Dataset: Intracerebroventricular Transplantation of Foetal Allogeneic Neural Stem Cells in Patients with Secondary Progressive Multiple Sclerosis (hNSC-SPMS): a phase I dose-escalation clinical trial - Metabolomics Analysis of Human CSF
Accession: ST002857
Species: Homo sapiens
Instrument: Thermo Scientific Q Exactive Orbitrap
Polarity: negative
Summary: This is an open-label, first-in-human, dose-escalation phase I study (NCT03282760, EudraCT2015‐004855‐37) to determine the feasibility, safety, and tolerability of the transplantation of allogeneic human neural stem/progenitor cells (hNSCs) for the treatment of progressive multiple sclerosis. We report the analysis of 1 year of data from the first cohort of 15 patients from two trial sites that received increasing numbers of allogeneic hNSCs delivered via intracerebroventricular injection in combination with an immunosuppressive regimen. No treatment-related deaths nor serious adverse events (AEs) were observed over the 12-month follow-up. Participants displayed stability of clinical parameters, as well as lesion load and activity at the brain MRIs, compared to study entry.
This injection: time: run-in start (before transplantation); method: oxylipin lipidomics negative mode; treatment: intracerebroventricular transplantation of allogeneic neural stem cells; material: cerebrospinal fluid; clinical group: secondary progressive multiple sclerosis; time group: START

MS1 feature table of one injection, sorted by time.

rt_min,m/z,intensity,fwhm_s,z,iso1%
4.82,241.4463,1.3e5,3,-,-
4.82,169.0335,1.2e5,3,-,-
4.82,203.0592,9.8e4,3,-,-
4.82,307.0468,9.4e4,3,-,-
4.82,133.9847,8.0e4,3,-,-
4.82,165.8158,6.8e4,3,-,-
4.83,221.0486,2.1e5,2,-,-
4.83,285.0824,1.6e5,2,-,-
4.83,449.0439,1.4e5,3,-,-
4.83,137.0263,1.4e5,4,-,-
4.83,593.1222,1.3e5,4,-,-
4.83,450.0621,7.1e4,2,-,-
4.83,101.9323,5.8e4,3,-,-
4.83,210.0659,2.9e5,3,-,-
4.83,284.0852,1.5e5,3,-,-
4.83,303.0028,1.2e5,3,-,-
4.84,553.1268,2.9e5,3,1,55
4.84,211.0632,2.0e5,3,-,-
4.84,503.0673,2.0e5,1,-,-
4.84,225.3765,1.8e5,3,-,-
4.84,118.9611,1.8e5,3,-,-
4.84,159.9746,1.7e5,3,-,-
4.84,282.9946,1.6e5,5,-,-
4.84,240.6648,1.4e5,3,-,-
4.84,222.3181,9.3e4,3,-,-
4.84,377.0383,2.5e5,2,-,-
4.84,271.0128,2.5e5,2,-,-
4.84,593.4536,1.0e5,3,-,-
4.85,248.9600,1.0e5,3,-,-
4.85,448.0810,7.5e4,1,-,-
4.85,192.9803,6.2e4,2,-,-
4.85,137.0709,5.4e4,26,-,-
4.85,159.8929,4.6e4,26,-,-
4.86,594.1229,5.4e4,8,1,56
4.86,218.9822,3.8e4,15,-,-
4.86,505.0516,8.1e4,6,-,-
4.86,659.0273,7.1e4,5,1,64
4.86,160.8917,5.5e4,5,-,-
4.86,173.0809,4.9e4,1,-,-
4.86,156.9799,4.8e4,5,-,-
4.86,138.0549,4.3e4,16,-,-
4.86,285.0824,4.2e4,2,-,-
4.86,151.0502,3.8e4,25,-,-
4.86,323.2202,3.7e4,2,-,-
4.86,128.0341,3.4e4,24,-,-
4.86,195.0144,3.4e4,2,-,-
4.87,423.0742,1.3e5,3,1,43
4.87,613.0759,1.2e5,2,1,52
4.87,257.1754,5.8e4,4,-,-
4.87,213.1491,5.5e4,25,-,-
4.87,443.3493,5.4e4,3,-,-
4.88,315.0580,1.9e5,3,1,22
4.88,299.2589,1.2e5,2,-,-
4.88,146.9820,4.2e4,25,-,-
4.88,327.1802,3.7e4,3,-,-
4.88,181.0975,3.6e4,1,-,-
4.88,127.0388,3.6e4,2,-,-
4.88,114.9328,3.3e4,1,-,-
4.88,171.1018,6.8e4,25,-,-
4.88,398.3273,6.7e4,2,-,-
4.88,146.9223,3.5e4,12,-,-
4.88,583.0293,3.2e4,3,-,-
4.88,586.9878,3.0e4,3,-,-
4.88,523.0805,2.8e4,1,-,-
4.89,300.0254,1.3e5,4,-,-
4.89,289.1658,4.8e4,1,-,-
4.89,745.1394,2.0e4,23,-,-
4.89,561.0396,2.0e4,3,-,-
4.89,730.1792,4.8e4,25,-,-
4.89,451.0582,4.0e4,2,-,-
4.89,411.1581,3.9e4,13,-,-
4.89,429.2971,3.8e4,2,-,-
4.89,131.0337,2.7e4,15,-,-
4.90,483.0405,9.9e4,2,1,36
4.90,197.0926,2.1e4,23,-,-
4.90,606.0394,2.0e4,2,-,-
4.90,257.2123,3.7e4,3,-,-
4.91,149.0709,3.1e4,24,-,-
4.91,159.1017,2.5e4,23,-,-
4.91,597.0810,1.6e5,3,1,48
4.91,289.9369,2.7e4,23,-,-
4.92,566.3464,8.7e4,3,1,32
4.93,337.2056,1.1e5,3,1,17
4.93,369.3009,6.2e4,3,1,21
4.93,162.8925,6.1e4,26,-,-
4.93,467.1237,4.7e4,4,1,44
4.93,275.1505,3.0e4,3,-,-
4.93,216.1237,2.5e4,23,-,-
4.93,445.3170,3.8e4,3,-,-
4.94,154.0863,3.9e4,26,-,-
4.94,249.9782,2.0e4,22,-,-
4.95,301.0057,2.7e5,2,-,-
4.95,499.0721,2.6e5,2,1,39
4.95,509.1005,2.6e5,2,1,38
4.95,419.0508,2.3e5,2,1,26
4.95,645.0659,2.0e5,2,1,49
4.95,343.0526,1.6e5,2,1,18
4.95,441.0326,1.5e5,2,1,30
4.95,228.9658,1.2e5,2,-,-
4.95,553.1272,1.2e5,2,1,37
4.95,347.2440,1.1e5,2,1,24
4.95,608.3184,9.9e4,2,1,28
4.95,480.3092,6.9e4,3,1,28
4.95,635.0366,6.3e4,2,1,60
4.95,509.0082,6.3e4,2,1,41
4.95,530.3020,5.8e4,2,-,-
4.95,271.0130,5.8e4,2,-,-
4.95,377.0381,5.3e4,2,-,-
4.95,302.0050,4.5e4,2,-,-
4.95,303.0025,3.7e4,2,-,-
4.95,491.0902,3.4e4,2,-,-
4.95,347.0112,3.3e4,2,-,-
4.95,667.0477,3.0e4,2,-,-
4.95,337.2154,2.9e4,2,-,-
4.95,567.1426,2.9e4,2,-,-
4.95,584.3570,2.7e4,2,-,-
4.95,503.0670,2.3e4,2,-,-
4.95,396.3117,2.2e4,4,-,-
4.95,689.0927,2.1e4,2,-,-
4.95,583.0290,6.0e4,3,1,53
4.95,303.9887,2.6e4,22,-,-
4.95,409.1359,2.2e4,2,-,-
4.95,713.0535,2.2e4,3,-,-
4.96,341.2697,2.4e4,3,-,-
4.96,585.4491,2.3e4,5,-,-
4.96,127.0388,2.1e4,20,-,-
4.97,635.4258,5.2e4,4,1,35
4.97,647.1086,3.7e4,2,-,-
4.97,261.1346,3.1e4,3,-,-
4.97,627.4960,2.9e4,3,1,31
4.97,157.0973,2.7e4,24,-,-
4.97,649.1071,2.3e4,3,-,-
4.98,407.1874,1.1e5,7,1,21
4.99,475.1748,2.0e4,5,-,-
5.00,597.0811,1.3e5,3,1,62
5.00,167.0816,2.3e4,23,-,-
5.00,643.0863,5.0e4,2,1,58
5.00,472.3281,3.5e4,3,-,-
5.00,166.0864,3.0e4,24,-,-
5.00,397.1586,2.0e4,8,-,-
5.01,499.0722,2.3e5,2,1,37
5.01,441.0326,2.0e5,2,1,27
5.01,423.0741,1.3e5,3,1,31
5.01,271.0132,8.2e4,2,-,-
5.01,302.0049,7.5e4,2,-,-
5.01,223.3751,6.4e4,3,-,-
5.01,463.2340,6.1e4,26,-,-
5.01,378.2762,6.0e4,25,-,-
5.01,381.2319,5.3e4,3,-,-
5.01,307.1952,4.5e4,3,-,-
5.01,199.1333,4.2e4,25,-,-
5.01,727.4437,3.9e4,2,1,45
5.01,503.0666,2.4e4,2,-,-
5.02,419.0508,3.1e5,2,1,27
5.02,463.0956,2.8e5,2,1,33
5.02,343.0526,2.2e5,2,1,21
5.02,228.9658,1.5e5,2,-,-
5.02,553.1273,7.9e4,3,-,-
5.02,593.4538,6.9e4,4,1,34
5.02,377.0385,5.7e4,2,-,-
5.02,303.0024,4.8e4,2,-,-
5.02,323.2205,4.3e4,4,-,-
5.02,347.0113,3.8e4,3,-,-
5.02,526.0908,2.6e4,2,-,-
5.02,446.1609,2.5e4,2,-,-
5.02,229.9651,2.5e4,2,-,-
5.02,389.0587,2.2e4,2,-,-
5.02,544.3856,1.0e5,3,1,37
5.02,224.0321,1.0e5,5,-,-
5.02,337.2152,4.7e4,2,-,-
5.02,116.9196,2.9e4,12,-,-
5.02,132.9222,2.4e4,23,-,-
5.03,255.2329,1.9e5,6,1,17
5.03,347.2440,1.2e5,2,1,20
5.03,283.2643,9.8e4,4,1,20
5.03,299.2017,6.1e4,2,-,-
5.03,227.2013,5.8e4,3,-,-
5.03,634.3341,5.0e4,3,1,38
5.03,506.3240,4.2e4,3,-,-
5.03,452.2783,2.6e4,2,-,-
5.03,226.0064,1.8e5,5,1,10
5.03,227.0040,1.3e5,4,-,-
5.03,556.3176,3.4e4,3,-,-
5.03,102.9554,2.9e4,24,-,-
5.03,429.2858,2.6e4,3,-,-
5.03,281.2487,2.5e4,3,-,-
5.03,241.2169,2.3e4,11,-,-
5.03,351.2519,2.2e4,5,-,-
5.03,611.1333,2.1e4,2,-,-
5.04,647.1098,2.6e5,2,1,57
5.04,483.0408,1.4e5,5,1,36
5.04,509.1004,1.3e5,3,1,36
5.04,613.0751,6.9e4,3,1,60
5.04,307.0472,6.7e4,3,-,-
5.04,653.4064,6.7e4,2,1,48
5.04,674.1284,4.0e4,2,1,39
5.04,451.0593,3.2e4,3,-,-
5.04,356.1869,3.0e4,2,-,-
5.04,291.0161,3.0e4,2,-,-
5.04,159.0085,2.9e4,2,-,-
5.04,233.0280,2.8e4,3,-,-
5.04,425.2581,2.7e4,3,-,-
5.04,659.0821,2.0e4,2,-,-
5.05,180.9723,4.6e4,25,-,-
5.05,559.0388,4.4e4,3,1,57
5.05,523.0622,2.8e5,2,1,46
5.05,569.0677,1.2e5,3,1,50
5.05,451.0228,2.8e4,2,-,-
5.05,165.0658,2.1e4,20,-,-
5.05,144.0655,2.1e4,24,-,-
5.06,433.0118,5.1e4,6,1,38
5.06,342.2652,2.7e4,3,-,-
5.06,311.0630,2.2e4,3,-,-
5.07,375.0250,6.6e4,11,-,-
5.07,120.0554,5.0e4,25,-,-
5.08,502.3753,2.9e4,2,-,-
5.09,507.0305,6.0e4,5,-,-
5.09,537.0958,5.0e4,3,1,42
5.10,699.0766,1.2e5,4,1,56
5.10,531.3175,8.5e4,3,1,29
5.10,561.0573,5.4e4,3,1,37
5.10,629.1257,3.0e5,4,1,44
5.10,453.0367,2.5e5,3,1,26
5.10,347.0112,2.0e5,3,1,21
5.10,232.9244,2.0e5,3,-,-
5.10,539.0934,1.9e5,3,1,47
5.10,671.1001,1.7e5,3,1,54
5.10,602.0892,1.4e5,3,1,49
5.10,350.9698,1.4e5,3,1,22
5.10,274.9718,1.2e5,3,-,-
5.10,465.0561,1.1e5,3,1,38
5.10,491.0905,1.0e5,3,1,33
5.10,507.0021,9.7e4,3,1,44
5.10,731.0669,8.7e4,3,1,58
5.10,393.0168,6.9e4,3,1,23
5.10,306.9610,6.3e4,3,-,-
5.10,643.1415,6.0e4,4,1,64
5.10,647.0654,5.0e4,3,1,49
5.10,627.1089,4.5e4,3,1,55
5.10,589.0702,4.0e4,3,1,33
5.10,641.0167,4.0e4,3,1,47
5.10,564.3445,3.2e4,3,-,-
5.10,448.0476,2.9e4,3,-,-
5.10,533.0051,2.9e4,3,-,-
5.10,317.0187,2.8e4,3,-,-
5.10,342.9595,2.4e4,3,-,-
5.10,607.0005,2.4e4,3,-,-
5.10,234.9214,2.1e4,2,-,-
5.10,490.9988,2.1e4,2,-,-
5.11,509.0110,2.7e5,3,1,40
5.11,418.9592,1.2e5,3,1,33
5.11,659.0274,1.0e5,4,-,-
5.11,305.9635,9.1e4,3,-,-
5.11,653.0865,7.2e4,4,1,44
5.11,623.1262,6.7e4,4,1,41
5.11,539.0123,4.0e4,3,-,-
5.11,499.0435,3.9e4,3,-,-
5.11,471.0246,3.4e4,2,-,-
5.11,527.0206,3.4e4,3,1,46
5.11,615.1101,3.3e4,4,1,52
5.11,643.0586,2.8e4,2,-,-
5.11,233.9240,2.6e4,3,-,-
5.11,389.0587,2.6e4,3,-,-
5.11,713.0540,2.2e4,3,-,-
5.11,478.2939,2.0e4,3,-,-
5.12,667.0483,9.7e4,3,1,51
5.12,581.0474,4.2e4,3,1,60
5.12,639.1276,2.8e4,4,1,57
5.12,624.1083,2.4e4,3,-,-
5.12,563.0363,2.2e4,3,-,-
5.12,671.2681,2.8e5,3,1,34
5.12,635.0373,1.6e5,3,1,47
5.12,645.0661,1.5e5,3,1,42
5.12,315.0580,1.4e5,3,-,-
5.12,647.1094,9.8e4,3,-,-
5.12,701.4275,7.5e4,3,1,44
5.12,648.1099,6.8e4,3,-,-
5.12,725.3235,5.5e4,3,-,-
5.12,611.1334,3.9e4,3,-,-
5.12,698.2868,3.5e4,2,-,-
5.12,638.1261,2.8e4,4,-,-
5.12,689.0919,2.6e4,3,-,-
5.12,576.9984,2.5e4,3,-,-
5.12,299.0511,2.0e4,5,-,-
5.12,739.3389,2.0e4,1,-,-
5.13,649.1073,7.5e4,3,1,48
5.13,661.0255,5.4e4,4,1,30
5.13,660.0277,5.3e4,4,-,-
5.13,316.0573,3.3e4,3,-,-
5.13,691.3986,3.0e4,3,1,47
5.13,701.1645,2.4e4,3,-,-
5.13,759.0434,2.0e4,2,-,-
5.14,222.6793,3.6e4,4,-,-
5.14,238.6726,2.6e4,5,-,-
5.15,369.1411,7.7e4,2,1,25
5.15,333.1382,6.2e4,2,-,-
5.15,415.1467,2.6e4,3,-,-
5.15,583.0290,2.2e4,4,-,-
5.15,283.1090,2.1e4,2,-,-
5.15,581.2408,5.7e4,3,1,40
5.15,605.2387,5.6e4,3,1,37
5.15,524.3358,2.8e4,3,-,-
5.15,107.0237,2.3e4,24,-,-
5.15,257.2122,2.2e4,4,-,-
5.16,434.3043,2.4e4,5,-,-
5.16,505.3022,2.3e4,3,-,-
5.17,613.0756,5.3e4,3,1,56
5.17,553.0365,2.9e4,4,-,-
5.18,358.0136,7.6e4,3,-,-
5.18,431.1234,4.3e4,11,1,35
5.19,359.0104,4.4e4,3,-,-
5.20,523.0623,2.8e5,3,1,39
5.20,597.0812,1.8e5,3,1,48
5.20,271.2281,9.6e4,3,1,19
5.20,643.0864,5.1e4,3,1,66
5.20,477.3699,2.2e4,3,-,-
5.20,633.0578,2.0e4,3,1,58
5.20,559.0388,3.9e4,3,1,50
5.20,569.0675,3.6e4,2,1,41
5.21,363.2214,8.0e4,3,1,19
5.22,531.3176,5.5e4,3,1,34
5.22,733.1375,1.0e5,3,1,68
5.22,723.1079,3.1e4,2,1,61
5.24,387.0611,2.7e5,3,1,27
5.25,475.3642,4.0e4,2,-,-
5.25,658.1612,2.0e4,6,-,-
5.26,573.0910,6.8e4,2,1,52
5.27,300.0256,2.2e5,5,-,-
5.27,685.4174,5.5e4,1,-,-
5.27,185.0812,2.5e4,24,-,-
5.27,519.1034,9.9e4,2,1,55
5.27,123.0551,5.6e4,26,-,-
5.29,313.6538,2.4e5,1,-,-
5.29,136.0467,2.0e5,3,-,-
5.29,103.0387,1.5e5,12,-,-
5.29,164.8181,1.5e5,2,-,-
5.29,165.2609,1.4e5,4,-,-
5.29,321.2100,1.4e5,3,-,-
5.29,639.1822,1.2e5,3,-,-
5.29,223.6769,1.1e5,3,-,-
5.29,598.1297,9.3e4,3,-,-
5.29,207.9960,8.2e4,2,-,-
5.29,323.2211,6.9e4,3,-,-
5.29,167.0191,2.3e5,2,-,-
5.29,150.9877,1.7e5,2,-,-
5.29,239.6706,1.5e5,3,-,-
5.29,242.0386,1.4e5,3,-,-
5.29,133.0678,1.1e5,2,-,-
5.29,282.9944,1.0e5,5,-,-
5.29,311.0992,8.4e4,3,-,-
5.29,101.9324,6.3e4,4,-,-
5.30,301.0410,2.2e5,2,-,-
5.30,221.0485,1.8e5,3,-,-
5.30,210.0660,1.1e5,3,-,-
5.30,171.0265,8.4e4,16,-,-
5.30,120.0554,7.3e4,3,-,-
5.30,118.9611,7.0e4,2,-,-
5.30,436.0831,6.8e4,6,-,-
5.31,509.0639,2.7e5,3,-,-
5.31,627.1656,1.7e5,3,-,-
5.31,225.3769,7.5e4,3,-,-
5.31,313.6583,2.3e5,1,-,-
5.31,553.1097,2.0e5,2,-,-
5.31,391.0193,1.6e5,2,-,-
5.31,449.3119,1.3e5,3,-,-
5.31,531.0460,1.3e5,2,-,-
5.31,164.8201,7.9e4,1,-,-
5.31,433.0659,6.8e4,3,-,-
5.32,312.5054,1.4e5,1,-,-
5.32,659.0274,9.1e4,5,-,-
5.32,599.1135,8.9e4,3,-,-
5.32,129.0545,7.4e4,23,-,-
5.32,381.0536,7.3e4,2,-,-
5.32,467.0527,6.3e4,2,-,-
5.32,567.0886,2.3e5,4,1,47
5.32,117.0544,1.7e5,61,-,-
5.32,495.0485,9.1e4,2,-,-
5.32,222.9367,8.8e4,2,-,-
5.32,238.9583,7.8e4,2,-,-
5.32,575.0702,7.4e4,2,-,-
5.32,297.2440,7.2e4,3,-,-
5.32,166.0864,4.1e4,3,-,-
5.33,223.3734,1.2e5,3,-,-
5.33,649.0887,5.4e4,2,1,59
5.33,434.0112,4.5e4,2,-,-
5.33,138.0549,3.5e4,17,-,-
5.33,606.3782,2.9e4,3,-,-
5.34,433.0113,8.9e4,3,-,-
5.34,595.1008,7.9e4,2,1,61
5.34,109.0394,7.5e4,10,-,-
5.34,731.0679,6.1e4,2,-,-
5.34,126.0548,5.7e4,18,-,-
5.34,299.2589,5.2e4,3,-,-
5.34,409.2360,3.4e4,9,-,-
5.34,118.9256,2.4e4,5,-,-
5.34,745.1397,2.3e4,7,-,-
5.34,105.0444,2.3e4,17,-,-
5.35,239.4427,1.1e5,3,-,-
5.35,437.0791,4.0e4,6,-,-
5.35,201.0375,3.0e4,15,-,-
